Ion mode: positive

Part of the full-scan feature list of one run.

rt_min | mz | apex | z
14.95 | 686.537 | 3.2e1 | -
14.96 | 548.510 | 5.8e1 | -
14.96 | 443.333 | 4.3e1 | -
14.96 | 543.447 | 3.4e1 | -
14.97 | 608.610 | 3.8e1 | -
14.98 | 570.464 | 1.1e2 | 1
14.98 | 464.424 | 6.1e1 | -
14.98 | 481.455 | 4.7e1 | -
14.98 | 149.024 | 4.3e1 | -
14.98 | 560.512 | 4.0e1 | -
14.98 | 469.451 | 3.4e1 | -
14.98 | 466.430 | 8.9e1 | -
14.98 | 562.531 | 6.8e1 | -
14.98 | 556.463 | 6.7e1 | -
14.98 | 520.485 | 6.6e1 | -
14.98 | 548.519 | 6.5e1 | -
14.98 | 600.497 | 6.0e1 | -
14.98 | 650.649 | 3.1e1 | -
14.98 | 436.391 | 3.1e1 | -
14.98 | 512.515 | 3.1e1 | -
14.99 | 494.474 | 8.7e1 | -
14.99 | 396.340 | 6.4e1 | -
14.99 | 578.571 | 5.7e1 | -
14.99 | 516.450 | 5.0e1 | -
14.99 | 485.390 | 4.7e1 | -
14.99 | 634.638 | 4.3e1 | -
14.99 | 517.445 | 3.7e1 | -
14.99 | 503.440 | 3.3e1 | -
14.99 | 459.337 | 3.3e1 | -
14.99 | 435.367 | 3.1e1 | -
15.00 | 478.437 | 7.8e1 | -
15.00 | 512.420 | 7.0e1 | -
15.00 | 540.449 | 5.5e1 | -
15.00 | 618.589 | 4.7e1 | -
15.00 | 790.604 | 4.1e1 | 1
15.00 | 632.607 | 4.0e1 | -
15.00 | 443.339 | 3.5e1 | -
15.00 | 497.493 | 3.1e1 | -
15.01 | 504.457 | 6.7e1 | -
15.01 | 450.412 | 4.6e1 | -
15.01 | 336.301 | 4.1e1 | -
15.01 | 447.366 | 3.9e1 | -
15.01 | 582.593 | 3.7e1 | -
15.02 | 506.470 | 8.5e1 | -
15.02 | 453.411 | 4.7e1 | -
15.02 | 571.484 | 4.5e1 | -
15.02 | 523.504 | 3.8e1 | -
15.03 | 492.455 | 8.7e1 | -
15.03 | 424.369 | 7.7e1 | -
15.03 | 335.278 | 5.6e1 | -
15.03 | 423.355 | 5.5e1 | -
15.03 | 493.448 | 4.7e1 | -
15.03 | 533.488 | 3.9e1 | -
15.03 | 499.405 | 3.6e1 | -
15.03 | 427.385 | 3.1e1 | -
15.04 | 528.422 | 1.0e2 | -
15.04 | 542.449 | 6.8e1 | -
15.04 | 394.342 | 4.7e1 | -
15.04 | 585.493 | 3.3e1 | -
15.04 | 593.570 | 3.1e1 | -
15.04 | 646.642 | 3.1e1 | -
15.04 | 570.470 | 1.2e2 | -
15.04 | 452.413 | 8.7e1 | -
15.04 | 465.400 | 4.9e1 | -
15.04 | 439.388 | 4.5e1 | -
15.04 | 568.584 | 3.7e1 | -
15.04 | 565.547 | 3.4e1 | -
15.05 | 466.438 | 8.4e1 | -
15.05 | 506.465 | 8.3e1 | -
15.05 | 366.323 | 6.6e1 | -
15.05 | 464.417 | 6.3e1 | -
15.05 | 546.500 | 5.6e1 | -
15.05 | 580.588 | 5.6e1 | -
15.05 | 606.602 | 5.3e1 | -
15.05 | 659.514 | 3.9e1 | -
15.05 | 156.992 | 3.6e1 | -
15.05 | 185.987 | 3.3e1 | -
15.06 | 588.550 | 4.7e1 | -
15.06 | 602.570 | 3.9e1 | -
15.06 | 610.624 | 3.4e1 | -
15.06 | 442.441 | 3.4e1 | -
15.07 | 424.374 | 8.0e1 | -
15.07 | 578.563 | 6.8e1 | 1
15.07 | 556.452 | 6.5e1 | -
15.07 | 531.466 | 5.1e1 | -
15.07 | 456.457 | 4.7e1 | -
15.07 | 453.420 | 4.6e1 | -
15.07 | 436.393 | 3.9e1 | -
15.07 | 411.373 | 3.6e1 | -
15.07 | 486.396 | 3.2e1 | -
15.08 | 658.512 | 7.8e1 | -
15.08 | 530.472 | 7.3e1 | -
15.08 | 540.558 | 4.8e1 | -
15.08 | 379.304 | 4.6e1 | -
15.08 | 484.491 | 4.5e1 | -
15.08 | 174.962 | 4.2e1 | -
15.08 | 591.573 | 3.8e1 | -
15.09 | 512.424 | 6.2e1 | -
15.09 | 380.335 | 5.7e1 | -
15.09 | 441.372 | 5.6e1 | -
15.09 | 149.026 | 5.3e1 | -
15.09 | 596.613 | 4.1e1 | -
15.09 | 567.553 | 3.9e1 | -
15.09 | 541.452 | 3.7e1 | -
15.09 | 434.375 | 3.3e1 | -
15.09 | 455.441 | 3.3e1 | -
15.09 | 592.579 | 6.6e1 | -
15.09 | 547.494 | 5.5e1 | -
15.09 | 485.396 | 4.9e1 | -
15.09 | 419.346 | 4.6e1 | -
15.09 | 494.820 | 4.6e1 | -
15.09 | 101.508 | 4.2e1 | -
15.09 | 474.411 | 3.5e1 | -
15.09 | 435.366 | 3.4e1 | -
15.10 | 584.489 | 6.5e1 | -
15.10 | 566.559 | 6.3e1 | -
15.10 | 574.529 | 5.4e1 | -
15.10 | 533.486 | 5.2e1 | -
15.10 | 630.483 | 4.1e1 | -
15.10 | 517.456 | 3.6e1 | -
15.10 | 153.956 | 3.1e1 | -
15.11 | 548.517 | 7.8e1 | -
15.11 | 335.283 | 5.9e1 | -
15.11 | 582.592 | 4.7e1 | -
15.11 | 415.308 | 3.1e1 | -
15.12 | 165.992 | 5.8e1 | -
15.12 | 491.442 | 4.6e1 | -
15.12 | 156.994 | 4.2e1 | -
15.12 | 443.338 | 3.9e1 | -
15.12 | 437.372 | 3.6e1 | -
15.12 | 650.658 | 3.4e1 | -
15.12 | 609.609 | 3.2e1 | -
15.13 | 475.407 | 6.8e1 | -
15.13 | 556.446 | 6.4e1 | -
15.13 | 581.588 | 3.9e1 | -
15.13 | 672.534 | 3.7e1 | -
15.13 | 716.553 | 3.4e1 | -
15.14 | 504.455 | 7.7e1 | -
15.14 | 552.546 | 7.0e1 | -
15.14 | 554.553 | 5.4e1 | -
15.14 | 531.466 | 5.3e1 | -
15.14 | 554.445 | 4.5e1 | -
15.14 | 488.420 | 4.4e1 | -
15.14 | 630.594 | 3.9e1 | -
15.14 | 579.561 | 3.7e1 | -
15.14 | 568.462 | 3.6e1 | -
15.14 | 449.386 | 3.6e1 | -
15.14 | 644.507 | 3.4e1 | -
15.14 | 452.408 | 8.6e1 | -
15.14 | 495.471 | 7.1e1 | -
15.14 | 546.510 | 6.3e1 | -
15.14 | 453.790 | 5.8e1 | -
15.14 | 634.627 | 5.0e1 | -
15.14 | 241.888 | 5.0e1 | -
15.14 | 549.515 | 4.9e1 | -
15.14 | 790.590 | 3.7e1 | 1
15.14 | 114.017 | 3.7e1 | -
15.14 | 461.387 | 3.3e1 | -
15.14 | 172.988 | 3.1e1 | -
15.15 | 506.469 | 1.1e2 | -
15.15 | 544.490 | 5.5e1 | -
15.15 | 616.572 | 4.7e1 | -
15.15 | 154.975 | 3.8e1 | -
15.15 | 730.553 | 3.2e1 | -
15.16 | 606.593 | 6.4e1 | -
15.16 | 760.592 | 4.9e1 | -
15.16 | 648.650 | 4.7e1 | -
15.16 | 502.428 | 4.7e1 | -
15.17 | 594.598 | 6.8e1 | -
15.17 | 576.549 | 6.2e1 | -
15.17 | 540.446 | 5.6e1 | -
15.17 | 622.628 | 5.4e1 | -
15.17 | 616.471 | 5.1e1 | -
15.17 | 553.551 | 4.5e1 | -
15.17 | 670.610 | 4.4e1 | -
15.17 | 419.339 | 4.4e1 | -
15.17 | 703.554 | 4.1e1 | -
15.17 | 600.547 | 3.8e1 | -
15.17 | 429.315 | 3.7e1 | -
15.17 | 660.511 | 3.2e1 | -
15.18 | 335.274 | 6.8e1 | -
15.18 | 377.324 | 3.3e1 | -
15.18 | 349.291 | 3.3e1 | -
15.18 | 804.604 | 3.3e1 | -
15.19 | 534.502 | 9.1e1 | -
15.19 | 518.469 | 8.2e1 | -
15.19 | 592.583 | 7.9e1 | 1
15.19 | 498.407 | 7.8e1 | -
15.19 | 505.450 | 4.9e1 | -
15.19 | 146.981 | 3.9e1 | -
15.19 | 635.630 | 3.1e1 | -
15.19 | 273.174 | 3.0e1 | -
15.20 | 570.464 | 1.0e2 | -
15.20 | 141.959 | 6.6e1 | -
15.20 | 602.560 | 6.5e1 | -
15.20 | 598.499 | 5.5e1 | -
15.20 | 554.447 | 4.7e1 | -
15.20 | 567.567 | 3.9e1 | -
15.20 | 570.473 | 1.2e2 | -
15.20 | 223.990 | 1.1e2 | -
15.20 | 284.913 | 8.6e1 | -
15.20 | 521.490 | 6.6e1 | -
15.20 | 484.492 | 6.3e1 | -
15.20 | 537.522 | 6.1e1 | -
15.20 | 540.455 | 5.2e1 | -
15.20 | 491.433 | 4.8e1 | -
15.20 | 286.908 | 4.7e1 | -
15.20 | 527.432 | 4.2e1 | -
15.20 | 394.347 | 4.0e1 | -
15.20 | 256.920 | 3.6e1 | -
15.20 | 103.958 | 3.0e1 | -
15.21 | 410.353 | 1.0e2 | -
15.21 | 540.550 | 6.5e1 | -
15.21 | 456.453 | 4.9e1 | -
15.21 | 646.623 | 4.8e1 | -
15.21 | 517.456 | 4.7e1 | -
15.21 | 607.598 | 4.5e1 | -
15.21 | 381.216 | 3.0e1 | -
15.21 | 525.421 | 3.0e1 | -
15.22 | 477.413 | 5.1e1 | -
15.22 | 451.396 | 5.0e1 | -
15.23 | 476.424 | 7.1e1 | -
15.23 | 401.285 | 6.6e1 | -
15.23 | 494.810 | 6.3e1 | -
15.23 | 380.327 | 5.4e1 | -
15.23 | 383.225 | 5.1e1 | -
15.23 | 502.438 | 5.0e1 | -
15.23 | 391.292 | 5.0e1 | -
15.23 | 577.549 | 4.7e1 | -
15.23 | 553.442 | 3.4e1 | -
15.23 | 158.965 | 3.1e1 | -
15.24 | 572.457 | 1.1e2 | -
15.24 | 438.392 | 8.5e1 | -
15.24 | 335.283 | 6.5e1 | -
15.24 | 746.570 | 6.0e1 | -
15.24 | 111.280 | 4.6e1 | -
15.24 | 446.360 | 3.7e1 | -
15.24 | 545.491 | 3.5e1 | -
15.25 | 496.486 | 1.1e2 | -
15.25 | 145.958 | 6.8e1 | -
15.25 | 604.576 | 6.7e1 | -
15.25 | 142.994 | 5.9e1 | -
15.25 | 610.621 | 5.3e1 | -
15.25 | 503.423 | 5.2e1 | -
15.25 | 551.536 | 5.2e1 | -
15.25 | 463.403 | 4.8e1 | -
15.25 | 421.354 | 4.7e1 | -
15.25 | 513.415 | 4.7e1 | -
15.25 | 488.425 | 4.3e1 | -
15.25 | 686.538 | 4.0e1 | -
15.25 | 117.964 | 3.8e1 | -
15.25 | 282.223 | 3.7e1 | -
15.25 | 662.651 | 3.3e1 | -
15.25 | 660.498 | 3.2e1 | -
15.25 | 560.523 | 7.8e1 | -
15.25 | 584.489 | 7.5e1 | -
15.25 | 396.338 | 7.2e1 | -
15.25 | 495.477 | 6.8e1 | -
15.25 | 598.510 | 5.9e1 | -
15.25 | 632.618 | 5.5e1 | -
15.25 | 113.967 | 5.2e1 | -
15.25 | 561.521 | 5.0e1 | -
15.25 | 630.600 | 4.5e1 | -
15.25 | 419.345 | 4.5e1 | -
15.25 | 596.612 | 4.4e1 | -
15.25 | 575.416 | 3.2e1 | -
15.26 | 506.473 | 1.1e2 | -
15.26 | 542.450 | 8.0e1 | -
15.26 | 529.444 | 6.4e1 | -
15.26 | 509.489 | 6.2e1 | -
15.26 | 498.499 | 5.5e1 | -
15.26 | 505.457 | 5.4e1 | -
15.26 | 453.786 | 4.9e1 | -
15.26 | 609.596 | 4.7e1 | -
15.26 | 579.576 | 4.7e1 | -
15.26 | 183.967 | 3.2e1 | -
15.27 | 526.435 | 1.1e2 | -
15.27 | 468.455 | 9.8e1 | -
15.27 | 564.550 | 9.0e1 | -
15.27 | 490.439 | 6.8e1 | -
15.27 | 475.405 | 6.0e1 | -
15.27 | 589.551 | 4.9e1 | -
15.27 | 634.617 | 4.9e1 | 1
15.27 | 282.281 | 4.2e1 | -
15.27 | 597.486 | 3.1e1 | -
15.28 | 113.018 | 1.1e2 | -
15.28 | 115.967 | 8.5e1 | -
15.28 | 504.450 | 7.3e1 | -
15.28 | 468.388 | 6.2e1 | -
15.28 | 422.372 | 5.9e1 | -
15.28 | 636.639 | 5.8e1 | -
15.28 | 453.791 | 5.1e1 | -
15.28 | 273.168 | 3.1e1 | -
15.29 | 100.013 | 8.7e1 | -
15.29 | 142.992 | 7.3e1 | -
15.29 | 495.470 | 7.2e1 | -
15.29 | 165.993 | 6.1e1 | -
15.29 | 149.955 | 5.9e1 | -
15.29 | 535.503 | 5.6e1 | -
15.29 | 101.011 | 5.5e1 | -
15.29 | 568.587 | 5.5e1 | -
15.29 | 483.471 | 4.9e1 | -
15.29 | 456.450 | 4.8e1 | -
15.29 | 313.910 | 4.3e1 | -
15.29 | 302.904 | 3.9e1 | -
15.29 | 402.296 | 3.2e1 | -
15.29 | 111.326 | 3.1e1 | -
15.30 | 594.605 | 6.3e1 | -
15.30 | 541.460 | 5.9e1 | -
15.30 | 476.414 | 5.3e1 | -
15.30 | 447.367 | 4.6e1 | -
15.31 | 586.490 | 8.6e1 | -
15.31 | 618.599 | 6.7e1 | -
15.31 | 379.309 | 6.1e1 | -
15.31 | 533.483 | 5.9e1 | -
15.31 | 408.363 | 5.3e1 | -
15.31 | 561.509 | 4.9e1 | -
15.31 | 660.645 | 4.5e1 | -
15.31 | 291.252 | 3.8e1 | -
15.31 | 658.636 | 3.8e1 | -
15.31 | 517.454 | 6.2e1 | -
15.31 | 443.343 | 5.8e1 | -
15.31 | 156.993 | 5.5e1 | -
15.31 | 593.578 | 5.1e1 | -
15.31 | 636.651 | 5.0e1 | -
15.31 | 338.339 | 3.9e1 | -
15.31 | 351.273 | 3.4e1 | -
15.32 | 480.454 | 1.1e2 | -
15.32 | 628.513 | 8.4e1 | -
15.32 | 540.445 | 6.7e1 | -
15.32 | 462.407 | 5.5e1 | -
15.32 | 543.459 | 5.1e1 | -
15.32 | 703.546 | 4.4e1 | -
15.32 | 363.289 | 3.8e1 | -
15.32 | 569.578 | 3.8e1 | -
15.32 | 409.361 | 3.3e1 | -
15.33 | 608.611 | 8.0e1 | -
15.33 | 529.430 | 7.7e1 | -
15.33 | 502.426 | 5.4e1 | -
15.33 | 313.906 | 3.5e1 | -
15.34 | 449.377 | 5.2e1 | -
15.35 | 532.487 | 1.1e2 | -
15.35 | 424.371 | 8.3e1 | -
15.35 | 544.483 | 7.4e1 | -
15.35 | 101.509 | 5.7e1 | -
15.35 | 545.479 | 5.3e1 | -
15.35 | 616.477 | 4.5e1 | -
15.35 | 619.599 | 4.3e1 | -
15.35 | 426.398 | 4.0e1 | -
15.35 | 256.266 | 3.2e1 | -
15.36 | 371.104 | 8.9e1 | 1
15.36 | 284.913 | 8.8e1 | -
15.36 | 478.433 | 6.9e1 | -
15.36 | 445.327 | 6.9e1 | -
15.36 | 602.569 | 6.8e1 | -
15.36 | 516.450 | 5.9e1 | -
15.36 | 245.881 | 5.8e1 | -
15.36 | 616.460 | 5.3e1 | -
15.36 | 357.262 | 5.0e1 | -
15.36 | 394.343 | 4.8e1 | -
15.36 | 256.915 | 4.3e1 | -
15.36 | 559.498 | 4.2e1 | -
15.36 | 515.434 | 4.1e1 | -
15.36 | 302.898 | 3.3e1 | -
15.36 | 580.580 | 8.2e1 | -
15.36 | 498.404 | 7.9e1 | -
15.36 | 507.473 | 7.7e1 | -
15.36 | 551.525 | 6.5e1 | -
15.36 | 554.570 | 5.9e1 | -
15.36 | 644.613 | 5.1e1 | -
15.36 | 617.595 | 4.4e1 | -
15.36 | 658.635 | 3.9e1 | -
15.36 | 554.185 | 3.9e1 | -
15.36 | 489.345 | 3.9e1 | -
15.36 | 241.887 | 3.8e1 | -
15.36 | 714.649 | 3.4e1 | -
15.36 | 511.395 | 3.4e1 | -
15.37 | 590.565 | 8.5e1 | -
15.37 | 746.566 | 6.8e1 | -
15.37 | 441.345 | 6.6e1 | -
15.37 | 464.418 | 6.2e1 | -
15.37 | 443.335 | 5.6e1 | -
15.37 | 419.338 | 5.3e1 | -
15.37 | 437.378 | 5.3e1 | -
15.37 | 553.555 | 5.0e1 | -
15.37 | 473.374 | 5.0e1 | -
15.37 | 462.401 | 3.7e1 | -
15.38 | 110.019 | 7.7e1 | -
15.38 | 622.628 | 6.5e1 | -
15.38 | 519.469 | 6.3e1 | -
15.38 | 579.558 | 5.5e1 | -
15.38 | 103.959 | 4.1e1 | -
15.38 | 635.618 | 4.0e1 | -
15.38 | 649.638 | 3.6e1 | -
15.38 | 273.168 | 3.6e1 | -
15.38 | 156.997 | 3.5e1 | -
15.39 | 410.357 | 1.0e2 | -
15.39 | 530.465 | 8.4e1 | -
15.39 | 702.544 | 8.2e1 | -
15.39 | 470.472 | 6.7e1 | -
